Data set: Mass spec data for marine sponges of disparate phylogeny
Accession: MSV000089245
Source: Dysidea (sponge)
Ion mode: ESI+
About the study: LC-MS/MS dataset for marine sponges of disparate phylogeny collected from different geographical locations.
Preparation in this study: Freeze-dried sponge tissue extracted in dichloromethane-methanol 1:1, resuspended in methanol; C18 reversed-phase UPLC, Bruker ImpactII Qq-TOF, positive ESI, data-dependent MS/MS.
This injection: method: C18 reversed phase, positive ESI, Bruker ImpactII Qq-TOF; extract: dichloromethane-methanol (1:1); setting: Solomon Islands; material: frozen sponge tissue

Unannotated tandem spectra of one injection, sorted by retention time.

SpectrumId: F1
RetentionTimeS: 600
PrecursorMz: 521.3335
ions:
  287.1619: 1000
  521.3380: 580
  184.0736: 448
  288.1651: 170
  285.1466: 112
  125.0001: 35
  446.3061: 32

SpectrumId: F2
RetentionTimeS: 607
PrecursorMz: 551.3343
ions:
  287.1619: 1000
  285.1465: 173
  288.1656: 173
  548.3583: 34
  286.1502: 33

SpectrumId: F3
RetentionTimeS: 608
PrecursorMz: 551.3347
ions:
  287.1619: 1000
  285.1464: 208
  288.1654: 168
  286.1496: 47
  531.3228: 43
  548.3577: 38

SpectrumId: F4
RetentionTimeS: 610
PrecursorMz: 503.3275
ions:
  503.3274: 1000
  501.3466: 98
  441.3259: 81
  501.3135: 72
  367.2023: 62
  161.1324: 54
  487.3394: 45
  137.1334: 40
  95.0862: 37
  409.3098: 35

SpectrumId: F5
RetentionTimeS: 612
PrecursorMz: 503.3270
ions:
  503.3276: 1000
  441.3277: 89
  487.3382: 88
  501.3473: 88
  367.2023: 66
  501.3140: 62
  159.1169: 48
  107.0854: 46
  95.0861: 46
  161.1324: 44

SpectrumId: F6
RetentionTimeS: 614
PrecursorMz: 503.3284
ions:
  503.3275: 1000
  501.3113: 110
  501.3475: 108
  441.3277: 89
  487.3402: 69
  161.1330: 66
  442.3283: 51
  367.2017: 50
  135.1174: 44
  119.0857: 43

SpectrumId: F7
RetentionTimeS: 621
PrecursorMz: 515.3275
ions:
  515.3273: 1000
  439.3123: 370
  440.3143: 119
  441.3262: 86
  279.1852: 64
  513.3271: 57
  483.3001: 53
  512.3269: 49

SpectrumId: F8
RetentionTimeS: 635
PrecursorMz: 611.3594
ions:
  611.3589: 1000
  475.2341: 158
  95.0605: 93
  609.3553: 79
  608.3772: 76
  322.1908: 76
  135.1160: 74
  323.1989: 73
  288.1592: 65
  476.2377: 57

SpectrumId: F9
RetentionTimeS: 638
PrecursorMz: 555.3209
ions:
  555.3221: 1000
  190.0974: 112
  404.2337: 79
  538.3423: 74
  553.3088: 71
  540.2999: 58
  284.1651: 57
  287.1617: 47
  285.1449: 46
  231.1360: 44

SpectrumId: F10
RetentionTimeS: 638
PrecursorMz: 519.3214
ions:
  517.3422: 1000
  519.3221: 426
  441.3264: 273
  287.1619: 200
  184.0728: 176
  486.3243: 125
  471.3008: 120
  285.1454: 105
  104.1075: 100
  442.3298: 97

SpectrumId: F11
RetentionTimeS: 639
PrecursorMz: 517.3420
ions:
  517.3424: 1000
  441.3268: 316
  515.3271: 169
  442.3291: 99
  486.3247: 82
  285.1465: 77
  485.3164: 73
  471.3027: 64
  319.2176: 51
  279.1854: 41

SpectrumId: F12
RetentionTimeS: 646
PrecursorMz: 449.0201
ions:
  209.0130: 1000
  211.0100: 627
  447.3368: 171
  173.0362: 125
  449.0199: 109
  210.0163: 88
  447.0224: 85
  213.0072: 84
  211.1075: 49
  242.9743: 48

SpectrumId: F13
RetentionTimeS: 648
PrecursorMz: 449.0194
ions:
  209.0128: 1000
  211.0099: 647
  447.3365: 235
  173.0365: 149
  145.0414: 89
  210.0167: 87
  113.0152: 78
  213.0072: 77
  109.0653: 71
  242.9738: 65

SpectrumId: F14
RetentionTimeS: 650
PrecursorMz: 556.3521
ions:
  556.3524: 1000
  554.3471: 514
  190.0972: 306
  404.2336: 209
  538.3443: 153
  231.1367: 115
  553.3083: 112
  284.1648: 111
  540.3000: 107
  539.3458: 88

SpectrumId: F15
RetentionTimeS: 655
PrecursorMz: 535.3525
ions:
  535.3537: 1000
  532.3612: 127
  533.3519: 66
  135.1162: 46
  503.3271: 40
  184.0717: 39
  173.1329: 33
  216.1751: 33
  288.1597: 33

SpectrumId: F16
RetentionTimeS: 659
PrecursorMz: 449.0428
ions:
  175.0750: 1000
  175.0518: 192
  160.0517: 140
  176.0784: 123
  177.0489: 58
  115.0542: 44

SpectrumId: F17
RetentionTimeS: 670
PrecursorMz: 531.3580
ions:
  531.3585: 1000
  475.2349: 126
  242.9743: 60
  455.3436: 58
  184.0731: 56
  529.3428: 53

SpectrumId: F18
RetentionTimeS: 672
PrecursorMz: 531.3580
ions:
  531.3582: 1000
  475.2336: 94
  242.9736: 73
  184.0734: 70
  529.3406: 65
  473.2203: 41
  455.3413: 40

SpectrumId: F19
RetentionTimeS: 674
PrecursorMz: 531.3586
ions:
  531.3585: 1000
  184.0728: 138
  475.2339: 119
  455.3423: 68
  529.3444: 61
  272.1649: 60
  142.0502: 51

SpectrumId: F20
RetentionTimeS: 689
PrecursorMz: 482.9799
ions:
  242.9739: 1000
  244.9711: 858
  179.0022: 533
  206.9974: 406
  180.9992: 355
  143.0255: 342
  208.9943: 265
  482.9806: 218
  246.9684: 181
  239.0170: 149

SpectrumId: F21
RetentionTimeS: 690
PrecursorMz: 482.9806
ions:
  242.9738: 1000
  244.9707: 931
  179.0022: 569
  180.9995: 401
  206.9971: 379
  143.0255: 337
  208.9946: 311
  482.9809: 217
  239.0165: 206
  246.9685: 173

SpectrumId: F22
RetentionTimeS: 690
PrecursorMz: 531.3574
ions:
  531.3578: 1000
  529.3423: 484
  453.3266: 123
  475.2333: 113
  184.0727: 92
  455.3393: 70
  367.1644: 53
  528.3635: 51
  173.1317: 50
  104.1068: 46

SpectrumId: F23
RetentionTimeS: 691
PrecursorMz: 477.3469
ions:
  477.3476: 1000
  242.9745: 173
  179.0023: 111
  474.3777: 100
  445.3222: 100
  475.3317: 97
  216.1750: 93
  443.2909: 85
  206.9969: 72
  161.1321: 63

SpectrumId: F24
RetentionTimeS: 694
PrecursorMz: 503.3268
ions:
  503.3271: 1000
  134.0963: 474
  348.1721: 292
  191.1060: 275
  487.3324: 226
  443.3420: 226
  485.3177: 192
  138.0544: 162
  163.1113: 147
  272.1649: 143

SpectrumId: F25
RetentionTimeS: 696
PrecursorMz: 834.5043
ions:
  834.5054: 1000
  230.1895: 154
  561.3333: 84
  571.3171: 72
  517.3437: 72
  135.1163: 68
  759.4736: 67
  832.4872: 63
  573.3334: 54
  374.2076: 51

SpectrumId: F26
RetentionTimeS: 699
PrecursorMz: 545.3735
ions:
  545.3733: 1000
  469.3572: 109
  104.1073: 80
  216.1743: 63
  146.9816: 56
  543.3464: 52
  255.9515: 52
  513.3469: 47
  333.2312: 45
  487.2803: 44

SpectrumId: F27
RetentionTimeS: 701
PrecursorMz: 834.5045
ions:
  834.5046: 1000
  230.1903: 82
  462.2996: 65
  135.1169: 59
  161.1325: 55
  832.4901: 40
  517.3408: 38
  463.3320: 37
  216.1743: 37
  573.3301: 36

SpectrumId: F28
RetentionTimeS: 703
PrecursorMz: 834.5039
ions:
  834.5045: 1000
  462.2993: 78
  161.1322: 75
  216.1736: 65
  230.1900: 59
  135.1164: 42
  328.1898: 38
  463.3295: 36
  561.3323: 33

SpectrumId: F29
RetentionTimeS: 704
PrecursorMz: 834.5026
ions:
  834.5043: 1000
  216.1736: 68
  161.1320: 65
  462.3003: 63
  230.1910: 42

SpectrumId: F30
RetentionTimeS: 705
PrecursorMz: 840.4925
ions:
  840.4950: 1000
  836.5106: 49
  216.1737: 44
  708.5230: 41
  837.5136: 38

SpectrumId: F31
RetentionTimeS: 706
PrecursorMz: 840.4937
ions:
  840.4944: 1000
  836.5151: 51
  216.1744: 42

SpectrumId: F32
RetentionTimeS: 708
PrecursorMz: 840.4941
ions:
  840.4948: 1000
  836.5131: 29
  708.5289: 29
  837.5118: 29

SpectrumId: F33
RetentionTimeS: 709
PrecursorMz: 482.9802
ions:
  209.0125: 1000
  211.0096: 579
  173.0360: 161
  210.0160: 87
  145.0412: 84
  113.0151: 63
  109.0647: 60
  213.0067: 55
  482.9809: 54
  212.0133: 42

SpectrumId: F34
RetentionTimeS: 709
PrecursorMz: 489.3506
ions:
  211.0097: 1000
  213.0069: 553
  209.0126: 195
  489.3466: 191
  212.0130: 129
  175.0330: 124
  486.9753: 84
  173.0361: 78
  147.0380: 71
  109.0649: 67

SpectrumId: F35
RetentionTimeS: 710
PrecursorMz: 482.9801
ions:
  209.0127: 1000
  211.0097: 680
  173.0361: 179
  210.0161: 101
  145.0411: 101
  113.0151: 75
  482.9806: 72
  109.0647: 70
  213.0070: 63
  212.0133: 49

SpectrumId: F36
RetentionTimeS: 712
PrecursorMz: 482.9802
ions:
  209.0126: 1000
  211.0096: 753
  173.0359: 202
  210.0159: 114
  145.0410: 110
  242.9735: 97
  482.9805: 94
  244.9708: 87
  113.0151: 85
  109.0647: 80

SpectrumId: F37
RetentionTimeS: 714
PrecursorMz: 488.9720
ions:
  211.0098: 1000
  213.0070: 508
  246.9681: 316
  209.0125: 229
  244.9710: 195
  212.0132: 183
  180.9993: 173
  486.9754: 135
  175.0333: 127
  208.9957: 119

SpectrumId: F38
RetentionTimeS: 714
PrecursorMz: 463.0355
ions:
  209.0127: 1000
  211.0097: 609
  253.0323: 212
  173.0359: 156
  255.0294: 142
  168.0338: 111
  216.1744: 107
  210.0162: 86
  145.0411: 79
  445.3214: 76

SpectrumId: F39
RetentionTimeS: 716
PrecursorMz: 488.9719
ions:
  211.0097: 1000
  213.0071: 521
  246.9679: 327
  209.0124: 225
  244.9709: 189
  212.0133: 184
  486.9751: 149
  180.9991: 140
  175.0331: 106
  208.9966: 105

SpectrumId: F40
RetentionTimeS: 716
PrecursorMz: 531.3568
ions:
  531.3578: 1000
  529.3439: 119
  475.2343: 112
  528.3687: 102
  184.0728: 55

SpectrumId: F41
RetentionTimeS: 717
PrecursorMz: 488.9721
ions:
  211.0096: 1000
  213.0069: 505
  209.0125: 227
  246.9680: 194
  212.0131: 190
  486.9753: 132
  244.9710: 120
  175.0331: 114
  180.9991: 91
  173.0358: 83

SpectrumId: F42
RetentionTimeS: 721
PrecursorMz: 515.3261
ions:
  443.3420: 1000
  444.3452: 268
  307.2168: 203
  515.3267: 153
  487.3321: 142
  242.9739: 119
  179.0023: 68
  244.9708: 67
  483.3004: 58
  308.2217: 55

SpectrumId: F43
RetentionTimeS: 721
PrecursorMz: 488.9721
ions:
  211.0096: 1000
  246.9678: 830
  244.9707: 509
  213.0069: 507
  180.9992: 402
  208.9947: 276
  486.9745: 227
  209.0117: 214
  182.9962: 206
  212.0131: 194

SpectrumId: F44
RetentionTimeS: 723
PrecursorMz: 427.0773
ions:
  185.1102: 1000
  242.9738: 473
  100.1120: 471
  244.9708: 402
  179.0020: 371
  206.9970: 242
  143.0253: 212
  180.9993: 188
  154.0682: 187
  208.9943: 124

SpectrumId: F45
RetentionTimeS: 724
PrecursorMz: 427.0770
ions:
  185.1101: 1000
  242.9735: 491
  100.1119: 485
  179.0020: 373
  244.9706: 361
  206.9969: 246
  143.0255: 209
  154.0682: 188
  180.9993: 175
  208.9941: 117

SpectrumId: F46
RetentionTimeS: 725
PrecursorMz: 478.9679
ions:
  242.9735: 1000
  209.0125: 906
  179.0020: 462
  244.9707: 440
  206.9968: 340
  143.0254: 239
  180.9990: 133
  173.0360: 115
  211.0098: 107
  171.0201: 74

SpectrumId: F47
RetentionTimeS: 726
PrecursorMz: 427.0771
ions:
  185.1102: 1000
  242.9737: 482
  100.1120: 474
  244.9708: 383
  179.0020: 368
  206.9971: 234
  143.0255: 209
  154.0681: 189
  180.9991: 177
  427.0776: 118

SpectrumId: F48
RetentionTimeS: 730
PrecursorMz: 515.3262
ions:
  443.3414: 1000
  444.3446: 281
  307.2164: 206
  487.3321: 135
  515.3257: 83
  242.9738: 63
  308.2211: 58
  291.1848: 46
  240.1740: 42
  173.1317: 41

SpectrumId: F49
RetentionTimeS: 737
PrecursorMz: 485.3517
ions:
  485.3521: 1000
  211.0098: 149
  209.0125: 146
  244.9703: 98
  349.2268: 94
  180.9984: 50
  242.9733: 46
  246.9679: 45
  206.9965: 41
  179.0022: 40

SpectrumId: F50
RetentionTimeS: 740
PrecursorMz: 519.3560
ions:
  519.3557: 1000
  247.0705: 721
  517.3411: 598
  244.9703: 331
  443.3409: 279
  242.9733: 211
  485.3152: 180
  383.1956: 154
  179.0018: 125
  180.9989: 122

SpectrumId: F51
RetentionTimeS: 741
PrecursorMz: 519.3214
ions:
  247.0706: 1000
  519.3211: 993
  517.3412: 965
  244.9703: 460
  242.9733: 313
  443.3410: 310
  485.3153: 292
  383.1955: 187
  179.0018: 181
  180.9989: 161

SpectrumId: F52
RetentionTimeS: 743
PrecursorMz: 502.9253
ions:
  228.9575: 1000
  230.9548: 892
  192.9810: 770
  242.9733: 545
  244.9705: 431
  194.9780: 410
  217.1579: 257
  179.0017: 242
  129.0098: 230
  502.9255: 206

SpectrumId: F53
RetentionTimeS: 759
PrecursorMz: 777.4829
ions:
  777.4830: 1000
  541.3417: 184
  184.0729: 181
  445.3208: 166
  542.3456: 72
  585.3318: 59
  446.3239: 55
  483.3356: 39
  497.3534: 37
  586.3353: 26

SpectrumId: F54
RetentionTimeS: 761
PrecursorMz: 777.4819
ions:
  777.4832: 1000
  184.0724: 266
  541.3421: 197
  445.3209: 159
  542.3449: 79
  585.3328: 58
  483.3380: 42
  497.3524: 37
  446.3242: 35
  272.1636: 31

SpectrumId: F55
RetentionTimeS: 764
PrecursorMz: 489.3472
ions:
  489.3462: 1000
  457.3200: 729
  242.9732: 480
  458.3237: 271
  244.9698: 217
  179.0016: 187
  321.1947: 163
  206.9970: 110
  487.3662: 103
  143.0248: 86

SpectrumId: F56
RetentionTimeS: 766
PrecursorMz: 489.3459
ions:
  242.9733: 1000
  244.9707: 598
  489.3468: 539
  179.0017: 378
  457.3200: 354
  206.9967: 273
  143.0251: 206
  180.9989: 132
  458.3240: 127
  208.9931: 111

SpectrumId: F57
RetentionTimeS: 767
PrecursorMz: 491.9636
ions:
  242.9731: 1000
  244.9702: 782
  179.0018: 485
  206.9965: 371
  143.0252: 289
  180.9988: 241
  208.9935: 185
  489.3463: 146
  246.9675: 141
  171.0199: 82

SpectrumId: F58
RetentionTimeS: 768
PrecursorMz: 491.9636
ions:
  242.9732: 1000
  244.9702: 771
  179.0016: 474
  206.9965: 348
  143.0251: 276
  180.9987: 235
  208.9936: 172
  246.9675: 150
  243.9766: 82
  171.0198: 77

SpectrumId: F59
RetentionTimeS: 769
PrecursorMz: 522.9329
ions:
  246.9672: 1000
  244.9703: 954
  180.9986: 532
  208.9936: 409
  520.9352: 261
  182.9958: 202
  245.9737: 200
  145.0223: 199
  143.0252: 198
  179.0016: 192

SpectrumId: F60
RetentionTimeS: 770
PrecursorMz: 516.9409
ions:
  242.9739: 1000
  244.9708: 922
  206.9967: 690
  179.0019: 645
  143.0252: 579
  180.9987: 564
  208.9937: 467
  516.9409: 384
  246.9672: 335
  243.9766: 202

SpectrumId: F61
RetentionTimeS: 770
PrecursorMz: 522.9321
ions:
  246.9674: 1000
  244.9703: 955
  180.9988: 557
  208.9937: 431
  520.9351: 286
  182.9959: 212
  245.9737: 207
  179.0017: 204
  145.0222: 204
  143.0252: 202

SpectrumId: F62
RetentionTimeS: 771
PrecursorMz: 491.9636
ions:
  242.9733: 1000
  179.0017: 458
  244.9705: 401
  206.9967: 340
  253.0321: 268
  143.0251: 236
  168.0336: 158
  180.9988: 112
  208.9941: 87
  489.3472: 83

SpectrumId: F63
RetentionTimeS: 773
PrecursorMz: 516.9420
ions:
  242.9741: 1000
  244.9709: 918
  206.9967: 660
  179.0021: 600
  180.9988: 570
  143.0252: 567
  208.9936: 530
  516.9407: 452
  246.9671: 400
  243.9764: 235

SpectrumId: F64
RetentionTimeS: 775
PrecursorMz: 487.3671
ions:
  487.3680: 1000
  457.3184: 52
  242.9731: 38

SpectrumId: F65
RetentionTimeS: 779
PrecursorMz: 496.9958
ions:
  209.0123: 1000
  242.9733: 755
  244.9706: 652
  211.0094: 542
  179.0019: 502
  206.9970: 371
  253.0318: 356
  143.0252: 290
  180.9992: 268
  168.0336: 260

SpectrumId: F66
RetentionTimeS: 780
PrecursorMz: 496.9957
ions:
  209.0122: 1000
  211.0093: 574
  242.9733: 230
  244.9704: 216
  173.0358: 163
  179.0019: 148
  253.0319: 123
  206.9969: 117
  288.9899: 103
  286.9929: 101

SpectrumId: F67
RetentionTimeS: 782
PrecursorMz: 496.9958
ions:
  209.0120: 1000
  211.0092: 569
  242.9731: 166
  244.9703: 150
  173.0357: 143
  288.9899: 111
  286.9929: 107
  179.0018: 93
  253.0317: 83
  145.0407: 81

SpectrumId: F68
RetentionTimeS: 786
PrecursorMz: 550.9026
ions:
  242.9734: 1000
  244.9704: 739
  179.0019: 530
  206.9968: 445
  143.0253: 288
  180.9992: 267
  208.9942: 234
  550.9026: 176
  246.9676: 123
  549.3689: 89

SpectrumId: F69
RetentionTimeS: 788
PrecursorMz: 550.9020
ions:
  242.9735: 1000
  244.9706: 729
  179.0016: 482
  206.9969: 444
  180.9992: 247
  143.0255: 244
  208.9939: 202
  550.9033: 174
  246.9670: 112
  306.9387: 83

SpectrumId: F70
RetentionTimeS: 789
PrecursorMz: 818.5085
ions:
  818.5094: 1000
  545.3383: 47
  242.1902: 45
  487.3310: 45
  402.3147: 36
  816.4938: 33
  184.0730: 31
  525.3455: 28
  774.5168: 27
  390.3149: 27

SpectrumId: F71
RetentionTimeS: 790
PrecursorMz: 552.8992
ions:
  244.9704: 1000
  242.9733: 826
  179.0018: 493
  206.9967: 464
  180.9990: 373
  208.9937: 334
  246.9672: 326
  143.0250: 296
  184.0728: 263
  552.8998: 205

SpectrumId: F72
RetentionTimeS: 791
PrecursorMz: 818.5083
ions:
  818.5084: 1000
  545.3367: 56
  487.3314: 38
  402.3148: 34
  242.1899: 33
  525.3458: 31
  390.3146: 27
  816.4934: 27
  286.1782: 26
  446.3038: 25

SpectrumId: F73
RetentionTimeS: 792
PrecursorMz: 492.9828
ions:
  242.9730: 1000
  244.9702: 553
  179.0016: 521
  251.0163: 502
  206.9968: 385
  143.0251: 266
  166.0178: 218
  253.0138: 199
  180.9989: 196
  208.9940: 130

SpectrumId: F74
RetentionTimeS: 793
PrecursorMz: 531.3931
ions:
  531.3932: 1000
  529.3773: 177
  475.2345: 89
  469.3578: 81
  395.1955: 74
  503.3248: 70
  272.1631: 55
  258.1475: 48
  473.2205: 46
  259.0694: 44

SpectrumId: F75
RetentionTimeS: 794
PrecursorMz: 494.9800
ions:
  242.9731: 1000
  244.9702: 851
  179.0016: 651
  251.0161: 527
  206.9965: 511
  143.0251: 385
  180.9987: 364
  166.0176: 321
  253.0131: 319
  208.9937: 278

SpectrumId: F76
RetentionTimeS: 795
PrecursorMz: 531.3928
ions:
  531.3934: 1000
  529.3782: 138
  475.2340: 97
  395.1958: 71
  469.3565: 53
  259.0704: 45
  503.3268: 39

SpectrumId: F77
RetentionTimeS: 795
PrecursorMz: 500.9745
ions:
  246.9675: 1000
  244.9703: 708
  180.9991: 508
  253.0134: 406
  208.9939: 353
  255.0103: 267
  145.0222: 242
  182.9957: 242
  168.0147: 230
  248.9645: 208

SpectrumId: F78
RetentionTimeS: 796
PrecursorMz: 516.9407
ions:
  242.9731: 1000
  244.9702: 788
  179.0016: 494
  206.9965: 411
  143.0251: 285
  180.9987: 271
  487.3312: 225
  208.9936: 218
  516.9407: 151
  246.9673: 138

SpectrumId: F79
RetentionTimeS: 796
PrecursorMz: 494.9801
ions:
  242.9731: 1000
  244.9703: 855
  179.0017: 572
  251.0161: 537
  206.9964: 420
  253.0132: 327
  180.9988: 315
  143.0252: 311
  166.0178: 262
  208.9936: 229

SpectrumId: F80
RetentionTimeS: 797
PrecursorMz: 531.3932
ions:
  531.3935: 1000
  475.2319: 141
  529.3777: 126
  395.1963: 118
  272.1641: 66
  259.0703: 59
  473.2199: 58
  299.1613: 58
  287.1538: 57
  154.0492: 57

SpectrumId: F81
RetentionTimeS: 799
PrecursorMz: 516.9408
ions:
  242.9731: 1000
  244.9702: 793
  179.0017: 511
  206.9966: 425
  143.0253: 289
  180.9989: 285
  487.3314: 225
  208.9937: 221
  246.9673: 146
  516.9410: 144

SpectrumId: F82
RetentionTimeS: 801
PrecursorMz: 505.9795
ions:
  242.9734: 1000
  244.9706: 776
  179.0018: 455
  206.9969: 336
  143.0254: 261
  180.9990: 241
  208.9937: 169
  246.9679: 135
  262.0158: 106
  243.9765: 86

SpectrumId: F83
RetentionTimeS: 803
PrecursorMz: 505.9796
ions:
  242.9733: 1000
  244.9704: 798
  179.0018: 545
  206.9967: 396
  143.0252: 327
  180.9991: 270
  208.9939: 202
  246.9676: 141
  262.0156: 106
  264.0129: 87

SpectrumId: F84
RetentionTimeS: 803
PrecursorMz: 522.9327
ions:
  246.9674: 1000
  244.9703: 982
  520.3607: 590
  180.9987: 554
  208.9938: 423
  520.9359: 254
  145.0224: 219
  143.0252: 218
  182.9959: 204
  245.9740: 203

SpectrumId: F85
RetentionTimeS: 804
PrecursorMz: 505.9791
ions:
  242.9732: 1000
  244.9703: 800
  179.0017: 552
  206.9966: 420
  143.0252: 335
  180.9988: 303
  208.9937: 208
  246.9678: 145
  262.0159: 117
  144.0322: 93

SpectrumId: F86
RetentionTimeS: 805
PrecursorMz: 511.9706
ions:
  242.9732: 1000
  179.0016: 427
  206.9966: 326
  244.9704: 301
  143.0251: 209
  246.9676: 164
  180.9988: 125
  208.9939: 92
  171.0202: 62
  144.0326: 54

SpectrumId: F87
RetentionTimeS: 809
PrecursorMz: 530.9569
ions:
  242.9731: 1000
  244.9704: 827
  179.0016: 558
  206.9964: 437
  143.0252: 314
  286.9930: 306
  180.9989: 272
  288.9899: 263
  208.9937: 199
  201.9946: 135

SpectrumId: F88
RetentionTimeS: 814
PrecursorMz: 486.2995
ions:
  486.2991: 1000
  350.1742: 125
  459.3370: 77
  351.1805: 53
  427.3096: 40
  418.2354: 34
  274.1798: 31
  470.2672: 21
  352.1841: 19

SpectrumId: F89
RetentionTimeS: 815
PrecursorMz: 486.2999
ions:
  486.2993: 1000
  459.3357: 222
  350.1746: 152
  427.3093: 84
  351.1788: 66
  135.1163: 37
  274.1785: 36

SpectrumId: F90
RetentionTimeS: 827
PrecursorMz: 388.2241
ions:
  388.2240: 1000
  157.1005: 75

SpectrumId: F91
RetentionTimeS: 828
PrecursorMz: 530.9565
ions:
  242.9730: 1000
  244.9700: 799
  179.0016: 500
  206.9966: 445
  286.9927: 314
  180.9988: 271
  288.9897: 267
  143.0251: 258
  208.9936: 215
  201.9947: 155

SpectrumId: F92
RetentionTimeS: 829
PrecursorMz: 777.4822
ions:
  777.4821: 1000
  482.3281: 104
  585.3309: 98
  184.0726: 72
  541.3412: 64
  467.3050: 49
  483.3336: 48
  497.3515: 38
  586.3353: 37
  542.3459: 29

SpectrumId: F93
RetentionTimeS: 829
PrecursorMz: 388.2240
ions:
  388.2237: 1000
  157.1005: 55

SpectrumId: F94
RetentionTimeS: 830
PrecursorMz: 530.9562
ions:
  242.9731: 1000
  244.9701: 799
  179.0016: 532
  206.9965: 458
  286.9927: 315
  180.9987: 287
  143.0251: 286
  288.9896: 276
  208.9936: 240
  201.9943: 174

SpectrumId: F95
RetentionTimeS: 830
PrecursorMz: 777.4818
ions:
  777.4823: 1000
  482.3285: 95
  585.3314: 85
  541.3420: 69
  483.3339: 56
  467.3053: 50
  497.3518: 43
  586.3342: 39
  448.2811: 35
  184.0725: 29

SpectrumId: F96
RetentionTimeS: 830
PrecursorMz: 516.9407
ions:
  242.9734: 1000
  244.9705: 777
  179.0018: 513
  206.9969: 376
  143.0252: 253
  180.9989: 245
  208.9940: 190
  515.3986: 166
  516.9409: 129
  246.9678: 129

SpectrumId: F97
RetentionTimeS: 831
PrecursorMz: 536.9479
ions:
  246.9673: 1000
  244.9702: 958
  180.9988: 574
  208.9936: 469
  290.9868: 340
  288.9898: 282
  534.9510: 231
  182.9959: 209
  245.9737: 205
  179.0017: 200

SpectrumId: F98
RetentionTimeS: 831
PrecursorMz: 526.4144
ions:
  242.9731: 1000
  179.0016: 451
  206.9965: 373
  286.9927: 350
  143.0251: 193
  244.9702: 169
  201.9943: 158
  288.9898: 64
  171.0200: 60
  180.9987: 52

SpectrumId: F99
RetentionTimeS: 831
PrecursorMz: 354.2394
ions:
  354.2393: 1000

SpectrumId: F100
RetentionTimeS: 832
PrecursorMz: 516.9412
ions:
  242.9731: 1000
  244.9703: 777
  515.3981: 549
  179.0016: 476
  206.9964: 391
  180.9985: 256
  143.0251: 242
  208.9937: 195
  246.9674: 137
  516.9416: 128

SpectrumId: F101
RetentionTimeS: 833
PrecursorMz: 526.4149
ions:
  242.9734: 1000
  179.0017: 668
  206.9966: 602
  286.9929: 539
  143.0251: 318
  244.9703: 262
  201.9943: 252
  171.0199: 98
  288.9898: 96
  180.9988: 80

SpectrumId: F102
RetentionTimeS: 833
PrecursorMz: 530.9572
ions:
  242.9738: 1000
  244.9707: 923
  206.9967: 639
  179.0020: 603
  286.9929: 601
  288.9899: 581
  180.9988: 547
  143.0251: 546
  208.9937: 479
  201.9944: 352

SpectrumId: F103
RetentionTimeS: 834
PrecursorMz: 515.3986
ions:
  515.3990: 1000
  242.9736: 215
  244.9706: 107
  179.0018: 94
  206.9973: 64
  143.0254: 46
  208.9937: 31
  180.9991: 28
  243.9757: 20
  171.0201: 18

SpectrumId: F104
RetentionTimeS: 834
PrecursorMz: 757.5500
ions:
  332.2578: 1000
  426.3000: 501
  180.1009: 364
  333.2610: 244
  134.0959: 159
  427.3028: 136
  184.0726: 60
  300.2316: 48
  181.1044: 40

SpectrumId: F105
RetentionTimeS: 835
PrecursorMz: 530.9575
ions:
  242.9737: 1000
  244.9706: 915
  206.9967: 634
  286.9927: 598
  179.0020: 596
  288.9896: 577
  180.9988: 543
  143.0252: 541
  208.9937: 487
  201.9943: 353

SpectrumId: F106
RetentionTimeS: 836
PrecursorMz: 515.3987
ions:
  515.3983: 1000
  242.9731: 173
  244.9706: 99
  179.0020: 73
  206.9965: 72
  143.0254: 46
  180.9988: 33
  208.9941: 24
  171.0204: 14
  243.9761: 14

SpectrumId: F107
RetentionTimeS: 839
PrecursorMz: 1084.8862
ions:
  552.9385: 1000
  554.9358: 787
  480.9854: 422
  516.9618: 401
  550.9416: 394
  478.9883: 282
  556.9330: 276
  518.9592: 254
  514.9652: 211
  553.9419: 192

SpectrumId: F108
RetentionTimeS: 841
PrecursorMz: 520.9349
ions:
  244.9705: 1000
  246.9679: 497
  208.9940: 365
  180.9985: 335
  242.9735: 317
  518.9387: 282
  206.9965: 200
  179.0016: 193
  519.3571: 180
  520.9365: 146

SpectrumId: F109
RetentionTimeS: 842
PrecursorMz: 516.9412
ions:
  242.9732: 1000
  515.3989: 963
  244.9706: 820
  179.0020: 507
  206.9969: 396
  143.0251: 265
  180.9992: 237
  208.9938: 199
  516.9413: 134
  246.9677: 122

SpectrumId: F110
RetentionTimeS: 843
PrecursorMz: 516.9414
ions:
  242.9733: 1000
  244.9706: 771
  515.3990: 645
  179.0018: 591
  206.9967: 456
  180.9989: 284
  143.0253: 284
  208.9942: 216
  246.9675: 147
  516.9413: 107

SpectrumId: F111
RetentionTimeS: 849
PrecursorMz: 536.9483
ions:
  246.9672: 1000
  244.9702: 944
  180.9987: 561
  208.9937: 468
  290.9869: 335
  288.9899: 291
  534.9506: 226
  182.9960: 216
  179.0018: 198
  143.0251: 195

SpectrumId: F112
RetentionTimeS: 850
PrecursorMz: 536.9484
ions:
  246.9673: 1000
  244.9703: 968
  180.9987: 562
  208.9935: 452
  290.9867: 343
  288.9900: 282
  534.9506: 226
  182.9960: 219
  179.0018: 209
  245.9738: 201

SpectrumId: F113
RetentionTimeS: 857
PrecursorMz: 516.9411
ions:
  242.9733: 1000
  244.9702: 770
  179.0017: 458
  206.9968: 375
  143.0252: 260
  288.1951: 254
  180.9986: 236
  208.9939: 187
  246.9678: 141
  516.9416: 126

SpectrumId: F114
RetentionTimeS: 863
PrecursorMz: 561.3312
ions:
  561.3312: 1000
  421.3674: 257
  559.3168: 154
  425.2059: 93
  422.3690: 84
  135.1164: 69
  286.1790: 55

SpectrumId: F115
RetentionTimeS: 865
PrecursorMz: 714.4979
ions:
  714.4985: 1000
  670.5089: 237
  671.5126: 135
  672.5138: 40
  455.3430: 24

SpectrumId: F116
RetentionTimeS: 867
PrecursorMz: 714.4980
ions:
  714.4979: 1000
  670.5097: 205
  671.5130: 111
  498.3236: 31
  464.3522: 30
  672.5147: 25

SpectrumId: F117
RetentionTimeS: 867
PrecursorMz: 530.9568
ions:
  242.9732: 1000
  244.9703: 802
  179.0015: 622
  206.9965: 533
  180.9987: 329
  143.0252: 319
  286.9931: 303
  208.9939: 274
  288.9899: 260
  201.9942: 186

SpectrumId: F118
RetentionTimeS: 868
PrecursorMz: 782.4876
ions:
  782.4878: 1000
  184.0725: 115
  738.5005: 59
  461.3515: 45
  739.5029: 32
